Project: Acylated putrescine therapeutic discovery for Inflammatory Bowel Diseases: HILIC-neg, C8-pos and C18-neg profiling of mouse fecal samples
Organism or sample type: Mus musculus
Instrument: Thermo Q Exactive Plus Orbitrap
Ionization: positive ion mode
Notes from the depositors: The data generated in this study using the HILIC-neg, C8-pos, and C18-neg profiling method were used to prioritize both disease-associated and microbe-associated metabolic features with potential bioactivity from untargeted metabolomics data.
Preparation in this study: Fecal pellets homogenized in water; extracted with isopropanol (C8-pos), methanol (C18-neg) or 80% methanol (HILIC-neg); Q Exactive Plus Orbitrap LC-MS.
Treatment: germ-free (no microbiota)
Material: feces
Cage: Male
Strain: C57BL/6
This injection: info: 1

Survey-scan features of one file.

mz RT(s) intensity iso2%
842.522 511 2.7e5 -
668.995 511 2.6e5 -
577.519 512 3.7e5 -
886.316 512 2.0e5 -
871.306 512 1.9e5 -
658.239 512 4.2e5 -
369.352 512 2.1e5 -
804.551 513 8.3e5 -
599.450 513 4.1e5 -
856.965 513 3.7e5 -
871.975 513 2.0e5 -
657.988 513 3.5e5 -
740.523 513 2.8e5 -
611.211 513 2.5e5 -
658.741 513 2.5e5 -
793.592 513 6.6e5 -
599.702 513 5.3e5 -
728.619 513 4.5e5 18
733.576 513 2.4e5 -
705.769 513 2.2e5 -
764.558 513 1.9e5 69
560.502 513 6.1e5 -
586.518 513 5.6e5 -
564.537 513 3.5e5 -
586.439 514 5.7e5 -
646.982 514 3.4e5 -
635.975 514 3.9e5 -
794.260 514 2.9e5 -
539.523 514 5.0e5 -
857.299 514 2.7e5 -
647.734 514 2.6e5 -
646.541 514 1.1e6 12
694.762 514 2.5e5 -
582.510 514 2.2e5 -
778.582 515 7.7e5 -
793.257 515 5.0e5 -
615.499 515 3.7e5 -
587.466 515 3.3e5 -
695.013 515 2.2e5 -
647.233 515 5.0e5 -
647.483 515 4.1e5 -
623.387 515 3.4e5 -
594.509 515 1.8e5 -
588.446 515 6.0e5 -
842.290 515 3.7e5 -
599.953 515 3.4e5 -
842.624 515 2.6e5 -
601.496 515 2.1e5 -
588.696 516 7.3e5 -
777.549 516 1.8e5 -
636.477 516 4.2e5 -
747.573 516 2.7e5 -
625.220 516 4.5e5 -
588.947 516 5.9e5 -
600.204 516 2.5e5 -
746.570 517 5.9e5 -
537.536 517 5.8e5 -
636.226 517 5.2e5 -
841.955 517 2.5e5 -
684.007 517 2.5e5 -
890.988 517 1.8e5 -
779.585 517 4.4e5 -
568.566 517 3.7e5 -
683.756 517 3.0e5 -
941.618 517 2.7e5 -
624.969 517 3.3e5 -
611.408 517 1.8e5 -
812.604 517 3.0e5 -
672.499 518 2.4e5 -
779.919 518 2.0e5 -
683.505 518 2.0e5 -
827.949 518 3.2e5 -
594.453 518 1.9e5 -
279.232 518 4.8e5 -
672.750 518 3.2e5 -
812.939 519 4.6e5 -
827.280 519 3.1e5 -
828.283 519 1.9e5 -
625.424 519 2.4e5 -
409.383 519 4.6e5 -
614.213 519 4.6e5 -
561.488 519 4.2e5 -
613.962 519 3.5e5 -
754.635 519 2.6e5 -
891.546 519 2.2e5 -
742.539 520 6.2e5 -
874.555 520 3.4e5 -
662.245 520 1.9e5 -
578.515 520 4.1e5 -
411.770 520 1.8e5 -
661.492 520 2.8e5 -
718.575 520 2.6e5 -
757.555 520 2.5e5 -
661.743 521 3.7e5 -
813.273 521 3.3e5 -
880.591 521 3.0e5 -
743.542 521 3.0e5 -
808.585 521 1.1e6 -
614.464 521 3.7e5 -
650.987 521 3.0e5 -
603.535 521 2.9e5 -
766.538 521 2.5e5 -
861.638 521 2.2e5 -
756.552 521 5.5e5 -
603.458 521 4.8e5 -
812.625 522 9.8e5 15
790.641 522 8.3e5 14
698.267 522 2.1e5 -
588.533 522 2.4e5 -
798.933 522 2.8e5 -
566.551 522 2.1e5 -
798.598 522 5.8e5 -
651.238 522 2.0e5 -
603.207 523 6.0e5 -
904.592 523 5.0e5 -
698.517 523 2.0e5 -
847.296 523 1.9e5 -
797.929 523 6.0e5 -
602.956 523 4.3e5 -
639.981 523 3.4e5 -
523.472 523 2.0e5 -
599.408 523 6.7e5 10
627.535 523 3.4e5 -
650.486 523 2.9e5 -
846.627 523 2.2e5 -
612.534 523 2.2e5 -
640.232 523 2.0e5 -
905.595 524 3.2e5 -
707.559 524 2.8e5 -
803.565 524 2.7e5 -
832.621 524 2.5e5 -
731.606 524 2.2e5 -
687.512 524 2.0e5 -
812.491 524 1.9e5 -
558.489 524 1.9e5 -
564.536 524 4.3e5 -
650.737 524 3.9e5 -
563.465 524 5.1e5 -
639.730 524 3.9e5 -
586.518 525 2.4e5 -
558.510 525 2.4e5 -
772.586 525 9.4e5 12
792.597 525 4.1e5 -
687.260 525 2.5e5 -
564.468 525 1.9e5 -
770.614 525 2.0e5 -
552.433 526 1.2e6 19
629.454 526 3.6e5 16
628.473 526 3.1e5 -
583.452 526 1.0e6 -
551.425 526 4.3e5 -
748.528 526 3.5e5 -
622.541 526 2.9e5 -
637.459 526 2.8e5 -
831.952 526 2.2e5 -
610.532 526 2.0e5 -
676.254 526 3.0e5 -
796.586 526 2.0e5 -
967.634 526 1.9e5 -
628.724 527 3.6e5 -
817.277 527 3.5e5 -
838.639 527 1.8e5 -
665.749 528 1.9e5 -
676.003 528 2.2e5 -
617.968 528 4.8e5 -
817.612 528 5.8e5 -
665.247 528 2.7e5 -
817.946 529 3.6e5 -
618.218 529 2.9e5 -
601.478 529 2.5e5 -
796.628 529 2.4e5 -
664.997 529 2.3e5 -
596.525 529 1.9e5 -
617.468 529 4.3e5 -
867.545 529 2.3e5 -
764.558 529 2.1e5 -
850.556 529 3.2e5 17
788.557 529 3.0e5 -
665.499 529 2.8e5 -
660.578 530 3.9e5 -
744.590 530 9.9e5 13
810.602 530 9.3e5 -
617.717 530 5.9e5 -
718.539 530 5.6e5 -
700.529 530 5.3e5 17
818.280 530 2.2e5 -
690.513 530 1.8e5 -
653.990 530 2.8e5 -
866.309 530 2.0e5 -
851.635 530 2.0e5 -
746.511 531 2.1e5 -
692.405 531 4.1e5 -
716.618 531 2.4e5 -
654.240 531 3.2e5 -
678.546 532 3.7e5 -
690.605 532 2.7e5 -
707.482 532 2.4e5 -
769.455 532 1.8e5 -
675.568 532 1.1e6 17
683.503 532 4.1e5 -
654.490 532 3.9e5 -
566.552 532 3.7e5 -
701.465 532 3.6e5 -
642.982 532 3.6e5 -
726.538 532 2.6e5 -
692.562 532 2.3e5 -
851.969 532 1.9e5 -
537.489 532 1.9e5 -
654.742 532 1.8e5 -
690.764 533 3.0e5 -
643.233 533 3.0e5 -
658.474 533 1.9e5 -
772.630 533 5.3e5 18
836.958 533 4.4e5 -
591.441 533 3.9e5 -
679.756 533 2.4e5 -
691.016 533 2.2e5 -
584.525 533 2.0e5 -
680.618 533 1.8e5 -
514.519 533 1.8e5 -
842.672 533 9.4e5 -
366.140 533 3.9e5 -
423.399 533 2.9e5 -
632.729 534 2.8e5 -
385.383 534 3.7e5 -
679.506 534 2.0e5 -
794.612 535 7.9e5 -
843.676 535 5.5e5 -
836.624 535 2.7e5 -
578.433 535 1.8e5 -
814.506 535 3.7e5 -
705.413 535 3.6e5 -
631.976 535 2.8e5 -
748.586 535 1.8e5 -
589.480 535 2.1e5 -
804.656 535 1.9e5 -
826.639 536 2.6e5 18
834.601 536 3.2e5 -
657.744 536 2.5e5 -
632.228 536 4.5e5 -
826.506 537 2.1e5 -
792.590 537 3.8e5 -
627.497 537 2.9e5 -
613.423 537 9.6e5 11
750.544 537 8.8e5 22
669.002 537 2.0e5 -
381.298 537 4.3e5 -
545.491 537 3.5e5 -
577.481 537 2.9e5 -
505.499 537 2.9e5 -
278.246 537 2.7e5 -
610.484 537 2.5e5 -
668.751 537 2.4e5 -
523.509 538 8.1e5 7
726.544 538 3.6e5 19
361.327 538 6.2e5 -
652.660 538 2.4e5 -
554.552 538 2.1e5 -
770.606 538 3.2e5 -
769.594 538 2.4e5 -
563.504 538 2.4e5 -
893.561 538 2.2e5 -
376.298 538 1.9e5 -
876.571 539 3.4e5 18
412.778 539 1.9e5 -
855.971 539 1.9e5 -
745.558 539 8.1e5 -
718.575 539 5.3e5 -
449.154 539 4.9e5 -
720.591 539 4.9e5 -
852.654 539 2.4e5 20
766.537 539 1.9e5 -
832.583 539 4.2e5 -
590.549 539 2.6e5 -
568.567 540 3.2e5 -
369.352 540 2.1e5 -
856.639 540 2.0e5 -
646.738 540 3.3e5 -
646.488 540 2.6e5 -
856.305 541 2.7e5 -
566.551 541 2.7e5 -
666.603 541 1.8e5 -
774.602 542 4.5e5 11
659.503 542 1.9e5 -
337.274 542 8.7e5 -
593.515 542 3.7e5 -
651.568 542 3.3e5 -
672.254 543 2.3e5 -
983.876 543 7.7e5 28
614.554 543 2.4e5 -
796.626 543 2.1e5 -
699.414 544 3.4e5 -
612.591 544 1.9e5 -
366.140 544 2.0e5 -
565.567 545 9.1e5 8
790.560 545 3.6e5 -
592.449 546 3.3e5 -
828.521 547 6.4e5 22
631.413 547 2.4e5 -
399.399 547 7.7e5 -
661.248 547 3.9e5 -
704.553 547 2.7e5 -
724.525 547 2.2e5 -
475.415 547 1.0e6 -
569.434 547 3.9e5 -
660.998 547 2.4e5 -
624.500 547 2.4e5 -
419.352 547 4.3e5 -
531.477 547 2.6e5 -
589.531 548 3.2e5 -
703.547 548 9.1e5 -
770.569 548 4.4e5 -
476.418 548 3.7e5 -
578.531 548 2.9e5 -
656.619 548 5.9e5 -
602.522 549 6.1e5 -
752.561 549 2.6e5 -
677.584 549 3.1e5 18
619.530 549 8.8e5 8
659.488 549 3.3e5 -
339.289 550 9.0e5 -
337.273 550 7.8e5 -
327.078 550 3.0e5 -
563.446 550 2.1e5 -
658.489 550 1.0e6 -
736.543 550 6.5e5 16
1000.788 550 5.8e5 -
674.439 550 4.7e5 -
702.413 550 4.2e5 -
607.391 550 3.2e5 -
762.560 550 3.2e5 -
898.518 550 2.7e5 -
695.596 550 2.3e5 -
703.483 550 1.8e5 -
708.510 551 4.5e5 -
676.010 551 2.0e5 -
701.409 551 9.0e5 -
682.634 551 5.7e5 -
683.490 551 4.9e5 -
601.559 551 3.1e5 -
800.617 551 2.6e5 -
713.608 551 2.5e5 -
730.635 551 2.3e5 -
747.406 551 2.0e5 -
899.522 551 1.8e5 -
928.641 551 1.8e5 -
735.590 552 3.5e5 -
569.515 552 1.9e5 -
600.557 552 7.2e5 -
683.637 552 2.4e5 -
554.551 552 1.8e5 -
675.759 552 2.6e5 -
588.548 552 3.3e5 -
607.470 553 3.4e5 -
950.542 553 2.1e5 -
506.530 553 2.5e5 -
674.515 554 3.6e5 -
949.539 554 2.0e5 -
825.662 555 1.1e6 -
802.677 555 1.1e6 15
728.559 555 7.0e5 14
688.609 555 4.5e5 -
950.207 555 2.7e5 -
770.606 555 2.7e5 -
811.603 555 2.4e5 -
653.571 555 1.9e5 -
593.415 555 1.8e5 -
629.512 555 4.0e5 -
810.599 556 4.7e5 -
706.923 556 3.3e5 -
794.606 556 2.8e5 -
624.557 556 2.5e5 -
366.140 556 2.2e5 -
772.621 556 2.2e5 -
662.572 556 1.9e5 -
761.606 556 5.0e5 -
706.421 556 3.8e5 -
756.651 556 2.0e5 -
667.527 557 3.0e5 -
668.655 557 2.6e5 -
754.572 558 2.0e5 -
828.693 558 2.0e5 -
678.601 558 5.1e5 -
850.675 558 3.4e5 15
656.619 559 4.7e5 12
817.613 559 3.9e5 16
857.607 559 1.8e5 -
633.486 560 1.1e6 10
577.519 560 8.6e5 -
1006.741 560 3.1e5 21
822.643 560 4.6e5 -
339.289 560 4.5e5 -
951.727 560 1.8e5 26
595.530 560 2.4e5 -
814.633 561 3.9e5 17
670.635 561 3.3e5 -
411.399 561 3.2e5 -
800.661 561 3.2e5 -
823.647 561 2.4e5 -
428.425 561 5.2e5 -
